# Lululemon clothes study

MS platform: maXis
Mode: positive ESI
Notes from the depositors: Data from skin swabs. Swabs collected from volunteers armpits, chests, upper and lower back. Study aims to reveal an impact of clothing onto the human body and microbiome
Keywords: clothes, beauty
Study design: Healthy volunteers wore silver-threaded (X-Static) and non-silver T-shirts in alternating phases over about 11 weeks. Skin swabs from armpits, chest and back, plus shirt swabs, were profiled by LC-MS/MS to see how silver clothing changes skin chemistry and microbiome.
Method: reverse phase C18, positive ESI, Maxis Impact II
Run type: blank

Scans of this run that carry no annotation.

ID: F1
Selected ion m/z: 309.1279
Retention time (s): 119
[309.132,1.000] [211.170,0.094]
[275.152,0.094] [238.130,0.082]
[229.093,0.074] [285.013,0.071]
[181.011,0.065] [226.961,0.065]
[273.117,0.065] [256.029,0.060]
[123.040,0.057] [181.054,0.054]
[241.107,0.054] [250.231,0.051]
[307.027,0.048] [293.173,0.043]
[283.060,0.028]

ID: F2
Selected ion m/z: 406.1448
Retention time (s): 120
[303.085,1.000] [304.091,0.373]
[207.100,0.320] [151.040,0.294]
[243.063,0.242] [123.031,0.222]
[205.091,0.222] [223.098,0.222]
[229.081,0.209] [193.050,0.203]
[245.072,0.203] [196.050,0.196]
[209.082,0.196] [278.108,0.196]
[305.099,0.196] [207.052,0.190]
[391.099,0.190] [228.975,0.183]
[276.150,0.183] [303.037,0.183]
[104.074,0.177] [325.135,0.177]
[371.107,0.177] [239.102,0.163]
[285.077,0.163] [303.121,0.163]
[257.072,0.150] [404.112,0.150]

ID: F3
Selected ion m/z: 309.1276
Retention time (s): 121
[309.129,1.000] [213.157,0.140]
[166.084,0.108] [246.005,0.108]
[307.166,0.108] [165.130,0.101]
[205.111,0.101] [213.018,0.101]
[233.071,0.087] [259.075,0.087]
[184.860,0.080] [227.069,0.077]
[305.998,0.070] [207.069,0.066]
[234.197,0.066] [274.089,0.052]

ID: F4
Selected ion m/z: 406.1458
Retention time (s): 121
[303.085,1.000] [104.070,0.207]
[304.092,0.191] [151.038,0.133]
[150.025,0.117] [223.095,0.117]
[207.087,0.111] [135.128,0.105]
[143.109,0.096] [183.085,0.096]
[147.040,0.093] [228.069,0.093]
[305.092,0.093] [151.015,0.086]
[152.030,0.083] [169.056,0.083]
[191.005,0.083] [205.081,0.083]
[207.060,0.083] [278.103,0.083]
[193.046,0.080] [199.095,0.080]
[239.071,0.080] [254.067,0.080]
[285.073,0.080] [98.976,0.077]
[166.058,0.077] [292.089,0.077]

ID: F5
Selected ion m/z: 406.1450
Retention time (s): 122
[303.086,1.000] [304.086,0.517]
[104.071,0.487] [151.035,0.199]
[237.110,0.184] [101.049,0.130]
[304.196,0.123] [229.099,0.119]
[251.088,0.119] [103.973,0.115]
[138.028,0.115] [261.072,0.111]
[173.057,0.107] [233.076,0.107]
[165.053,0.103] [284.086,0.103]
[302.822,0.103] [206.074,0.096]
[287.074,0.096] [344.998,0.096]
[371.167,0.096] [87.042,0.092]
[274.138,0.092] [241.126,0.088]
[267.056,0.088] [251.126,0.080]
[169.046,0.077] [193.049,0.077]

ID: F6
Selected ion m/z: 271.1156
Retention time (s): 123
[271.116,1.000] [125.067,0.170]
[169.061,0.162] [219.127,0.141]
[200.982,0.137] [99.041,0.129]
[188.049,0.125] [220.949,0.125]
[226.100,0.125] [212.076,0.120]
[206.076,0.116] [211.900,0.112]
[165.092,0.108] [178.078,0.108]
[253.140,0.104] [123.047,0.095]
[186.091,0.095] [228.117,0.095]
[251.991,0.087] [149.059,0.083]
[219.100,0.083] [228.069,0.083]
[237.110,0.083] [227.152,0.079]
[97.030,0.075] [131.084,0.066]
[187.076,0.066] [234.120,0.066]

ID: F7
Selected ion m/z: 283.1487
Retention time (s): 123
[283.150,1.000] [265.142,0.176]
[155.102,0.130] [231.098,0.130]
[220.098,0.107] [173.096,0.103]
[206.771,0.096] [225.059,0.096]
[226.115,0.088] [247.140,0.084]
[209.074,0.080] [238.059,0.080]
[179.068,0.077] [225.131,0.069]
[265.108,0.057] [264.957,0.050]
[274.049,0.023]

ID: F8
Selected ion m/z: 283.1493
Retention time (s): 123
[283.150,1.000] [258.988,0.084]
[223.094,0.082] [231.144,0.073]
[264.167,0.068] [139.038,0.064]
[222.129,0.064] [169.035,0.062]
[265.135,0.062] [139.076,0.059]
[207.172,0.059] [253.102,0.059]
[265.048,0.059] [109.103,0.055]
[151.154,0.055] [177.133,0.053]
[259.045,0.053] [247.099,0.048]
[181.013,0.046] [226.109,0.046]
[252.140,0.046] [274.105,0.046]
[271.096,0.043] [99.079,0.041]
[105.070,0.037]

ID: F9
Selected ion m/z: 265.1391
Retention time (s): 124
[265.141,1.000] [119.089,0.455]
[247.130,0.409] [102.068,0.400]
[117.079,0.345] [97.063,0.336]
[172.122,0.327] [187.105,0.318]
[217.038,0.300] [175.074,0.291]
[165.089,0.273] [203.105,0.273]
[249.302,0.273] [176.077,0.264]
[163.074,0.255] [173.135,0.255]
[130.975,0.245] [162.099,0.245]
[172.091,0.236] [188.115,0.218]
[229.122,0.218] [157.100,0.209]
[241.101,0.209] [248.193,0.209]
[139.069,0.200] [161.097,0.200]
[219.139,0.200] [234.011,0.200]

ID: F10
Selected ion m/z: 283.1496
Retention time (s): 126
[283.149,1.000] [199.097,0.263]
[241.187,0.230] [97.026,0.224]
[177.110,0.217] [225.065,0.211]
[184.940,0.204] [242.085,0.204]
[179.108,0.197] [237.107,0.191]
[265.096,0.184] [265.148,0.184]
[183.098,0.178] [230.124,0.178]
[109.063,0.171] [240.226,0.164]
[211.040,0.158] [205.125,0.151]
[139.040,0.145] [209.114,0.145]
[255.879,0.138] [279.073,0.138]
[171.102,0.125] [266.103,0.125]
[266.142,0.125] [265.177,0.118]
[95.084,0.112] [249.145,0.099]

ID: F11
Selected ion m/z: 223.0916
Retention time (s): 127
[223.094,1.000] [211.075,0.330]
[169.120,0.268] [183.099,0.241]
[83.048,0.214] [163.029,0.196]
[119.051,0.188] [181.059,0.179]
[200.083,0.170] [200.105,0.170]
[177.162,0.161]

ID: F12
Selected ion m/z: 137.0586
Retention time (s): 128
[137.060,1.000] [137.040,0.173]
[137.131,0.173]

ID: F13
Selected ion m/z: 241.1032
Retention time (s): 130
[241.105,1.000] [223.099,0.274]
[164.077,0.260] [155.065,0.247]
[181.085,0.247] [225.107,0.233]
[199.893,0.226] [222.809,0.219]
[207.138,0.212] [237.048,0.212]
[99.065,0.199] [153.095,0.192]
[167.073,0.192] [101.025,0.178]
[123.075,0.178] [185.122,0.178]
[113.059,0.158] [167.106,0.151]
[223.172,0.151] [225.145,0.151]
[111.081,0.144] [222.069,0.144]
[125.098,0.137] [159.108,0.137]
[223.124,0.137] [189.154,0.130]
[137.091,0.123] [183.106,0.123]

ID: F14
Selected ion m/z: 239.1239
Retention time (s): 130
[163.072,1.000] [181.058,1.000]
[154.062,0.933] [175.053,0.833]
[181.125,0.833] [226.040,0.833]
[179.070,0.800] [163.109,0.667]
[177.085,0.634] [195.063,0.467]
[195.097,0.467] [149.131,0.367]

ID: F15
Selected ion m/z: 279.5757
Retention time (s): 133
[268.070,1.000] [97.026,0.315]
[169.061,0.300] [202.051,0.292]
[270.065,0.261] [165.120,0.246]
[213.050,0.246] [101.061,0.238]
[259.062,0.238] [261.040,0.238]
[181.051,0.223] [182.038,0.223]
[201.011,0.223] [269.042,0.215]
[243.119,0.208] [251.079,0.208]
[201.997,0.200] [233.074,0.200]
[127.078,0.192] [196.977,0.192]
[225.152,0.192] [155.058,0.185]
[183.136,0.185] [109.028,0.177]
[153.058,0.177] [168.043,0.177]
[211.052,0.177] [183.072,0.169]

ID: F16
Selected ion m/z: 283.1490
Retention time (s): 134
[283.150,1.000] [265.145,0.465]
[229.135,0.372] [220.134,0.302]
[123.085,0.271] [276.084,0.271]
[220.098,0.248] [247.091,0.248]
[267.128,0.225] [209.127,0.209]
[255.994,0.209] [137.057,0.202]
[169.049,0.194] [167.074,0.186]
[247.131,0.186] [167.110,0.178]
[237.123,0.178] [171.066,0.171]
[267.159,0.163] [265.101,0.155]
[267.084,0.155] [281.127,0.155]
[151.081,0.132] [210.119,0.116]
[232.051,0.116] [249.117,0.078]
[259.027,0.078] [272.085,0.070]

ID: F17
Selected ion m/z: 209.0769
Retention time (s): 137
[209.078,1.000] [149.053,0.351]
[194.058,0.324] [151.057,0.232]
[166.063,0.225] [179.031,0.219]
[188.058,0.205] [95.045,0.199]
[149.100,0.199] [161.021,0.192]
[181.123,0.192] [195.064,0.185]
[99.042,0.172] [178.067,0.172]
[123.042,0.166] [145.098,0.166]
[105.037,0.159] [112.087,0.159]
[150.052,0.159] [175.074,0.152]
[193.088,0.152] [191.112,0.146]
[191.145,0.146] [207.101,0.132]
[163.034,0.119]

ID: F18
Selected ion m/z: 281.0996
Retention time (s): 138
[268.069,1.000] [263.091,0.814]
[281.099,0.671] [277.084,0.528]
[187.077,0.500] [221.121,0.500]
[224.101,0.486] [244.079,0.471]
[186.085,0.457] [237.129,0.414]
[167.066,0.400] [189.091,0.400]
[135.045,0.386] [165.105,0.386]
[254.079,0.386] [265.147,0.386]
[159.078,0.371] [176.101,0.371]
[208.042,0.371] [225.110,0.371]
[127.038,0.357] [149.100,0.357]
[154.057,0.357] [237.027,0.357]
[263.144,0.343] [221.080,0.329]
[235.103,0.329] [251.079,0.329]

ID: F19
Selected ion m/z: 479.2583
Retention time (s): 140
[251.125,1.000] [263.087,0.332]
[185.080,0.260] [252.122,0.250]
[186.088,0.235] [209.082,0.209]
[193.011,0.168] [209.152,0.168]
[136.072,0.163] [179.036,0.158]
[279.083,0.158] [371.206,0.158]
[309.068,0.153] [367.112,0.153]
[393.806,0.153] [163.072,0.143]
[299.116,0.143] [453.058,0.143]
[227.093,0.138] [147.040,0.133]
[162.094,0.133] [197.116,0.128]
[233.082,0.128] [256.029,0.128]
[281.104,0.128] [131.091,0.122]
[265.094,0.122] [283.093,0.122]

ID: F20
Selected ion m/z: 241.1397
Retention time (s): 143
[241.140,1.000] [157.033,0.402]
[149.098,0.381] [113.061,0.370]
[161.135,0.359] [181.087,0.359]
[223.087,0.359] [96.081,0.348]
[205.123,0.337] [187.114,0.304]
[123.084,0.294] [141.094,0.294]
[169.085,0.294] [189.127,0.294]
[225.144,0.294] [126.103,0.283]
[161.094,0.283] [238.997,0.283]
[99.041,0.272] [143.059,0.272]
[126.999,0.261] [173.086,0.261]
[167.107,0.250] [171.108,0.250]
[222.115,0.239] [113.097,0.228]
[165.087,0.228] [177.088,0.228]

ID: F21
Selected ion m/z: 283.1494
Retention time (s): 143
[283.152,1.000] [209.113,0.165]
[220.036,0.165] [267.154,0.161]
[99.053,0.141] [197.077,0.137]
[121.100,0.129] [133.083,0.129]
[265.099,0.121] [183.123,0.117]
[196.039,0.117] [151.118,0.113]
[156.064,0.113] [167.109,0.109]
[97.065,0.105] [205.123,0.105]
[246.981,0.105] [249.082,0.105]
[251.126,0.105] [267.121,0.105]
[157.118,0.101] [135.082,0.097]
[259.027,0.097] [265.139,0.097]
[224.140,0.093] [223.110,0.089]
[265.065,0.089] [147.086,0.085]

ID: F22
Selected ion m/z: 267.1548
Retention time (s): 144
[267.156,1.000] [237.098,0.261]
[163.120,0.254] [113.061,0.239]
[187.029,0.239] [137.057,0.217]
[171.077,0.210] [210.127,0.203]
[233.052,0.203] [251.139,0.203]
[229.108,0.196] [196.033,0.188]
[203.068,0.188] [216.072,0.188]
[249.114,0.188] [265.143,0.188]
[219.077,0.174] [188.156,0.167]
[191.115,0.167] [209.119,0.167]
[222.121,0.159] [225.110,0.159]
[249.145,0.159] [179.071,0.152]
[231.117,0.152] [251.085,0.145]
[207.095,0.138] [219.103,0.138]

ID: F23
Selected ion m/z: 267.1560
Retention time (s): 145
[267.154,1.000] [209.114,0.285]
[149.049,0.276] [189.078,0.260]
[202.090,0.260] [219.100,0.260]
[171.118,0.236] [182.127,0.236]
[144.025,0.228] [231.059,0.211]
[135.080,0.203] [244.125,0.203]
[205.100,0.195] [249.140,0.195]
[152.059,0.179] [99.055,0.171]
[178.091,0.171] [183.104,0.171]
[186.096,0.163] [153.125,0.154]
[249.095,0.154] [147.115,0.146]
[249.073,0.130] [151.150,0.098]
[122.141,0.049]

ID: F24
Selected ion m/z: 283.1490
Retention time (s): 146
[283.149,1.000] [265.144,0.175]
[191.098,0.155] [281.136,0.151]
[195.108,0.141] [248.062,0.141]
[223.097,0.117] [153.047,0.113]
[204.114,0.113] [167.103,0.110]
[177.001,0.107] [238.142,0.107]
[139.111,0.103] [257.104,0.103]
[179.143,0.100] [209.114,0.100]
[149.061,0.096] [210.075,0.096]
[99.035,0.093] [249.126,0.093]
[266.090,0.093] [141.032,0.089]
[166.086,0.089] [99.053,0.086]
[249.161,0.086] [95.053,0.082]
[267.173,0.082] [113.061,0.079]

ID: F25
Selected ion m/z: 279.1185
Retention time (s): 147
[279.120,1.000] [261.134,0.558]
[243.122,0.533] [142.978,0.320]
[244.128,0.303] [133.101,0.287]
[263.143,0.279] [119.085,0.271]
[209.121,0.271] [173.093,0.262]
[207.118,0.254] [141.090,0.246]
[159.104,0.246] [113.059,0.229]
[147.122,0.229] [149.093,0.229]
[169.084,0.229] [217.083,0.229]
[195.014,0.221] [261.076,0.221]
[125.059,0.213] [137.057,0.213]
[205.083,0.213] [223.089,0.213]
[95.084,0.205] [163.059,0.205]
[208.134,0.205] [225.140,0.205]

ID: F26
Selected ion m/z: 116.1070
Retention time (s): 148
[116.107,1.000] [75.184,0.033]

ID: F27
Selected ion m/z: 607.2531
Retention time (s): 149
[265.142,1.000] [408.129,0.266]
[181.037,0.256] [283.150,0.232]
[605.210,0.203] [247.137,0.188]
[365.140,0.184] [496.718,0.184]
[546.256,0.184] [540.644,0.179]
[221.115,0.155] [304.183,0.155]
[459.132,0.155] [182.049,0.150]
[227.066,0.150] [266.074,0.150]
[323.084,0.150] [488.220,0.150]
[293.102,0.145] [528.181,0.145]
[207.055,0.140] [443.161,0.140]
[415.168,0.135] [199.059,0.130]
[267.088,0.130] [295.147,0.130]
[337.108,0.130] [171.079,0.126]

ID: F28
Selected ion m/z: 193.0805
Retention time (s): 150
[193.083,1.000] [95.051,0.236]
[103.039,0.229] [135.117,0.181]
[103.055,0.174] [148.124,0.160]
[131.062,0.139] [150.065,0.139]

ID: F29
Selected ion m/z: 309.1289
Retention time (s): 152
[309.131,1.000] [181.048,0.167]
[278.146,0.167] [275.188,0.153]
[197.077,0.130] [248.134,0.130]
[118.081,0.125] [165.092,0.120]
[279.083,0.120] [291.134,0.120]
[169.082,0.116] [253.150,0.116]
[307.114,0.111] [213.059,0.107]
[251.167,0.107] [93.072,0.102]
[161.097,0.097] [293.132,0.097]
[293.177,0.097] [175.143,0.093]
[199.095,0.093] [116.105,0.088]
[169.105,0.088] [91.052,0.079]
[123.082,0.079] [166.092,0.079]
[235.244,0.079] [292.093,0.079]

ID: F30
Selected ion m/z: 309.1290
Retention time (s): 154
[309.131,1.000] [235.103,0.145]
[274.181,0.138] [183.109,0.122]
[260.086,0.122] [293.201,0.118]
[197.114,0.112] [117.058,0.109]
[135.096,0.102] [165.113,0.102]
[169.056,0.099] [233.162,0.095]
[99.033,0.092] [131.085,0.092]
[155.065,0.092] [93.072,0.086]
[107.082,0.086] [247.085,0.086]
[290.086,0.086] [165.089,0.082]
[290.116,0.082] [129.072,0.079]
[147.110,0.079] [181.089,0.079]
[307.115,0.079] [237.108,0.076]
[251.120,0.076] [213.126,0.072]
